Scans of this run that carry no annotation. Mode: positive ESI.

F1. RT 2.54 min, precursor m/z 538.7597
strong (>30%): 244.1280 227.1018 245.1362 147.0762
medium (5-30%): 478.2497 156.0901 155.0802 354.1801 340.1146 477.2416 383.9745 460.2161 523.2737 259.1099 462.2397 465.9612 127.0841 204.0764 365.6909 461.2102 84.0820 250.0831

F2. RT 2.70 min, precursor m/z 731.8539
strong (>30%): 731.8500 244.1274 646.3276 646.8246
medium (5-30%): 380.1629 438.1867 647.3247 172.0688 129.0994 312.1797 467.1890 643.2974 241.1377 631.9481 683.2463 286.1576 647.8279 184.1015 227.0941 413.2153 204.0926 249.2255

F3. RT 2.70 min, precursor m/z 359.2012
strong (>30%): 254.1599 258.1556 195.1123 110.0713 186.1260 129.1016 230.1566 127.0860
medium (5-30%): 157.1088 178.0562 164.1102 112.0851 351.2073 311.1689 255.1627 213.1346 245.1132 147.0771 244.1271 323.2199 237.1401 105.0326

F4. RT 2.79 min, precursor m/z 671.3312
strong (>30%): 244.1285
medium (5-30%): 155.0795 430.2257 245.1304 390.2086 597.2973 487.2776 668.8261 84.0462 372.1887 105.0632 429.7245 353.1863 285.1463 487.7579 129.1053 310.6888 327.1237 198.1144 354.0872 531.2387 486.2465

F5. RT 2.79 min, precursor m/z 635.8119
strong (>30%): 244.1292
medium (5-30%): 147.0746 204.0877 245.1320 354.1786 213.1255 349.1842 514.7577 451.2195 448.7105 226.1218 246.1221 99.0948 546.7684 349.2143 382.1924 514.2455 587.2430 551.2703 234.0999 508.1778 372.1803

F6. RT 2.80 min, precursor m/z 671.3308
strong (>30%): 244.1280 245.1297
medium (5-30%): 669.8246 127.0872 525.2444 671.3265 651.2428 506.7538 101.0775 236.9469 353.1714 384.1664 309.1210 310.1844 228.0758 246.1411 527.7806 622.8115 372.1809 480.1508 485.7644 493.1485

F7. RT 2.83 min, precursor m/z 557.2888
strong (>30%): 266.1131 244.1291 335.1717 363.1641
medium (5-30%): 267.1168 245.1287 147.0827 337.1552 451.2272 376.7070 155.0849 252.1333 376.2093 336.1689 349.1764 238.1165 527.2968 477.2775 286.0872 414.7566 207.0931 386.1786

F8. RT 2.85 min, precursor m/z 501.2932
strong (>30%): 396.2249 211.1401 129.1013 183.1491 347.6991 126.0543 177.0649 299.1670 244.1277 187.1107 348.2000 396.7267 501.2970
medium (5-30%): 451.2683 364.6842 495.2147 267.1453 257.1553 226.1178 274.1173 195.1165 313.1728

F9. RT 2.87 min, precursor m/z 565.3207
strong (>30%): 244.1282 396.2203 147.0751 347.7011 339.2044
medium (5-30%): 208.1073 419.2258 556.8152 396.7277 420.2263 226.1189 348.2026 548.3191 245.1310 342.1320 436.2464 211.1486 110.0777 266.1118 451.2614 126.0539 322.1758

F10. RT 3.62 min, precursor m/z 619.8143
strong (>30%): 129.0989 173.1304 133.0607 227.0674 407.2178 528.2791 563.7577 133.0883 185.0873 440.3074 327.6968 329.1880 564.6595 158.0871 320.1787 480.2727 103.0557 174.1311 186.1219
medium (5-30%): 212.1197 505.8726 536.3137

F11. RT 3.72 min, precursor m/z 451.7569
strong (>30%): 173.1282 201.1248 129.1045
medium (5-30%): 254.1610 351.6993 195.1095 120.0778 449.2418 401.2194 284.1534 212.1399 339.2570 173.0964 338.1850 118.0834 279.1625 200.1818 249.1124 329.2013 389.1842 295.1415 364.1754

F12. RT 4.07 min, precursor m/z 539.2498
strong (>30%): 263.1374 249.1195 238.1143 120.0812
medium (5-30%): 239.1504 264.1472 167.0846 297.1821 372.1743 84.0456 444.7445 127.1142 112.0879 212.1068 86.0977 129.1079 184.0720 326.7644 401.2177 272.1266 148.0615 205.1078

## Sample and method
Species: Homo sapiens
MS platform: maXis
Material: sputum
Method: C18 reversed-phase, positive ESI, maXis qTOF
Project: Cross Sectional CF Sputum Samples
